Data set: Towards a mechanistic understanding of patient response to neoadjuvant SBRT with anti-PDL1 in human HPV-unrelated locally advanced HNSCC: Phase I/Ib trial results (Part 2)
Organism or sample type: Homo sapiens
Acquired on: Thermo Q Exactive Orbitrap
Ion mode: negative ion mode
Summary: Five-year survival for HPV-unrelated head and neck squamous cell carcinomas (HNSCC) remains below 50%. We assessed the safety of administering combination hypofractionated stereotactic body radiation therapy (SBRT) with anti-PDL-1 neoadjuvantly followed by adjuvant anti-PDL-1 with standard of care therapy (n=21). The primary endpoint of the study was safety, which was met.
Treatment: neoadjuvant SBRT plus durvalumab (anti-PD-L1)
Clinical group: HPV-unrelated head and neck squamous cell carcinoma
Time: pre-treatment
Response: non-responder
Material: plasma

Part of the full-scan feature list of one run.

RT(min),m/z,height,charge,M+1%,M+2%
1.73,72.008,1.1e5,-,-,-
1.73,204.080,8.5e4,-,-,-
1.73,165.018,7.1e4,-,-,-
1.73,261.134,6.9e4,-,-,-
1.73,189.112,6.9e4,-,-,-
1.73,100.039,6.7e4,-,-,-
1.73,185.081,6.5e4,-,-,-
1.73,230.996,5.9e4,-,-,-
1.73,207.065,4.7e4,-,-,-
1.73,163.039,4.7e4,-,-,-
1.73,242.139,4.5e4,-,-,-
1.73,156.066,4.2e4,-,-,-
1.73,144.044,4.2e4,-,-,-
1.73,543.279,3.8e4,-,-,-
1.73,139.050,3.3e4,-,-,-
1.73,273.134,3.1e4,-,-,-
1.73,112.039,3.0e4,-,-,-
1.73,94.028,2.9e4,-,-,-
1.73,110.023,2.9e4,-,-,-
1.73,233.012,2.8e4,-,-,-
1.73,100.932,2.8e4,-,-,-
1.73,127.075,2.8e4,-,-,-
1.73,113.059,2.7e4,-,-,-
1.73,185.154,2.7e4,-,-,-
1.73,199.170,2.5e4,-,-,-
1.73,127.039,2.5e4,-,-,-
1.73,285.134,2.4e4,-,-,-
1.73,346.993,2.4e4,-,-,-
1.73,175.097,2.3e4,-,-,-
1.73,99.007,2.2e4,-,-,-
1.73,146.035,2.2e4,-,-,-
1.73,244.155,2.1e4,-,-,-
1.73,193.050,2.1e4,-,-,-
1.73,259.119,2.0e4,-,-,-
1.73,138.018,2.0e4,-,-,-
1.73,128.070,1.9e4,-,-,-
1.73,112.014,1.9e4,-,-,-
1.73,158.955,1.8e4,-,-,-
1.73,275.150,1.8e4,-,-,-
1.74,190.948,1.6e5,-,-,-
1.74,110.035,1.6e5,-,-,-
1.74,287.612,1.4e5,-,-,-
1.74,143.107,1.4e5,1,10,-
1.74,123.055,1.3e5,-,-,-
1.74,262.620,1.3e5,-,-,-
1.74,186.055,9.8e4,-,-,-
1.74,171.138,8.2e4,-,-,-
1.74,105.044,7.9e4,-,-,-
1.74,199.097,7.4e4,-,-,-
1.74,150.066,7.2e4,-,-,-
1.74,243.124,7.1e4,-,-,-
1.74,248.973,5.2e4,-,-,-
1.74,327.652,5.1e4,-,-,-
1.74,215.009,4.2e4,-,-,-
1.74,117.054,3.9e4,-,-,-
1.74,92.973,3.7e4,-,-,-
1.74,267.124,3.6e4,-,-,-
1.74,509.238,3.5e4,-,-,-
1.74,114.933,3.5e4,-,-,-
1.74,133.039,3.0e4,-,-,-
1.74,299.150,2.5e4,-,-,-
1.74,81.044,2.4e4,-,-,-
1.74,244.931,2.2e4,-,-,-
1.74,141.054,2.1e4,-,-,-
1.74,239.092,2.1e4,-,-,-
1.74,171.047,2.1e4,-,-,-
1.74,111.055,2.0e4,-,-,-
1.74,126.055,2.0e4,-,-,-
1.74,88.011,1.8e4,-,-,-
1.74,208.061,1.8e4,-,-,-
1.74,139.075,1.7e4,-,-,-
1.74,193.072,1.6e4,-,-,-
1.74,138.055,1.6e4,-,-,-
1.74,125.059,1.3e4,-,-,-
1.74,311.666,1.7e5,2,36,-
1.74,525.270,1.3e5,-,-,-
1.74,307.086,1.2e5,-,-,-
1.74,155.070,1.0e5,-,-,-
1.74,258.171,9.4e4,-,-,-
1.74,138.066,6.4e4,-,-,-
1.74,269.140,5.1e4,-,-,-
1.74,151.039,4.7e4,-,-,-
1.74,125.096,2.7e4,-,-,-
1.74,113.988,2.1e4,-,-,-
1.74,201.077,2.0e4,-,-,-
1.74,171.077,1.7e4,-,-,-
1.75,185.074,1.9e5,-,-,-
1.75,288.619,1.8e5,2,36,-
1.75,257.139,1.4e5,-,-,-
1.75,481.244,1.4e5,-,-,-
1.75,254.994,1.2e5,-,-,-
1.75,527.213,1.1e5,-,-,-
1.75,158.118,7.6e4,-,-,-
1.75,145.086,6.9e4,-,-,-
1.75,528.263,6.7e4,-,-,-
1.75,479.228,5.3e4,-,-,-
1.75,151.050,4.9e4,-,-,-
1.75,213.085,4.4e4,-,-,-
1.75,241.108,3.3e4,-,-,-
1.75,227.201,3.0e4,-,-,-
1.75,118.926,2.7e4,-,-,-
1.75,123.044,2.7e4,-,-,-
1.75,166.923,2.7e4,-,-,-
1.75,142.050,2.6e4,-,-,-
1.75,141.066,2.6e4,-,-,-
1.75,181.086,2.2e4,-,-,-
1.75,167.020,2.2e4,-,-,-
1.75,301.165,2.2e4,-,-,-
1.75,136.039,2.0e4,-,-,-
1.75,192.082,1.7e5,-,-,-
1.75,387.185,1.2e5,-,-,-
1.75,200.128,1.0e5,-,-,-
1.75,221.101,1.0e5,-,-,-
1.75,146.960,9.9e4,-,-,-
1.75,201.025,7.1e4,-,-,-
1.75,281.619,6.9e4,-,-,-
1.75,153.091,6.0e4,-,-,-
1.75,160.976,5.5e4,-,-,-
1.75,283.119,5.5e4,-,-,-
1.75,197.081,5.5e4,-,-,-
1.75,294.812,4.0e4,-,-,-
1.75,80.962,3.7e4,-,-,-
1.75,127.111,3.6e4,-,-,-
1.75,165.055,3.2e4,-,-,-
1.75,331.176,2.8e4,-,-,-
1.75,329.161,2.7e4,-,-,-
1.75,122.023,2.7e4,-,-,-
1.75,256.959,2.6e4,-,-,-
1.75,313.166,2.3e4,-,-,-
1.75,315.181,2.1e4,-,-,-
1.76,280.993,1.5e5,-,-,-
1.76,329.000,1.4e5,-,-,-
1.76,282.991,1.4e5,-,-,-
1.76,613.359,1.3e5,-,-,-
1.76,178.965,1.3e5,-,-,-
1.76,158.977,1.2e5,-,-,-
1.76,234.975,1.2e5,-,-,-
1.76,259.155,1.2e5,-,-,-
1.76,229.017,1.2e5,-,-,-
1.76,172.993,1.2e5,-,-,-
1.76,235.973,1.0e5,-,-,-
1.76,271.155,8.9e4,-,-,-
1.76,415.197,8.5e4,-,-,-
1.76,441.195,8.4e4,-,-,-
1.76,164.926,6.9e4,-,-,-
1.76,567.318,6.5e4,-,-,-
1.76,221.957,5.9e4,-,-,-
1.76,195.065,5.7e4,-,-,-
1.76,155.107,5.6e4,-,-,-
1.76,199.090,5.1e4,-,-,-
1.76,227.092,4.7e4,-,-,-
1.76,242.996,4.5e4,-,-,-
1.76,353.161,4.0e4,-,-,-
1.76,193.926,4.0e4,-,-,-
1.76,241.057,3.3e4,-,-,-
1.76,227.041,3.1e4,-,-,-
1.76,163.951,3.1e4,-,-,-
1.76,376.131,2.9e4,-,-,-
1.76,242.943,2.7e4,-,-,-
1.76,467.194,2.6e4,-,-,-
1.76,144.998,1.8e4,-,-,-
1.76,160.953,1.7e4,-,-,-
1.76,161.063,1.6e4,-,-,-
1.77,223.097,1.9e5,-,-,-
1.77,217.017,1.8e5,-,-,-
1.77,302.041,8.1e4,-,-,-
1.77,177.967,7.0e4,-,-,-
1.77,231.123,5.6e4,-,-,-
1.77,220.960,5.0e4,-,-,-
1.77,236.971,4.5e4,-,-,-
1.77,160.938,4.3e4,-,-,-
1.77,239.128,4.3e4,-,-,-
1.77,195.138,4.2e4,-,-,-
1.77,231.160,3.2e4,-,-,-
1.77,207.941,3.1e4,-,-,-
1.77,192.927,3.0e4,-,-,-
1.77,439.180,2.5e4,-,-,-
1.77,162.933,2.1e4,-,-,-
1.78,193.090,1.6e5,-,-,-
1.78,413.200,1.6e5,-,-,-
1.78,627.375,6.8e4,-,-,-
1.78,465.249,5.5e4,-,-,-
1.78,443.156,5.8e4,-,-,-
1.78,146.922,3.3e4,-,-,-
1.78,321.147,3.3e4,-,-,-
1.78,237.077,2.8e4,-,-,-
1.78,90.932,1.9e4,-,-,-
1.78,311.150,1.2e4,-,-,-
1.79,201.112,1.8e5,-,-,-
1.79,141.091,1.3e5,-,-,-
1.79,204.946,1.2e5,-,-,-
1.79,521.275,9.8e4,-,-,-
1.79,183.102,7.3e4,-,-,-
1.79,179.070,6.0e4,-,-,-
1.79,175.079,4.3e4,-,-,-
1.79,149.936,4.0e4,-,-,-
1.79,353.031,3.8e4,-,-,-
1.79,283.155,3.7e4,-,-,-
1.79,115.005,3.1e4,-,-,-
1.79,139.075,2.7e4,-,-,-
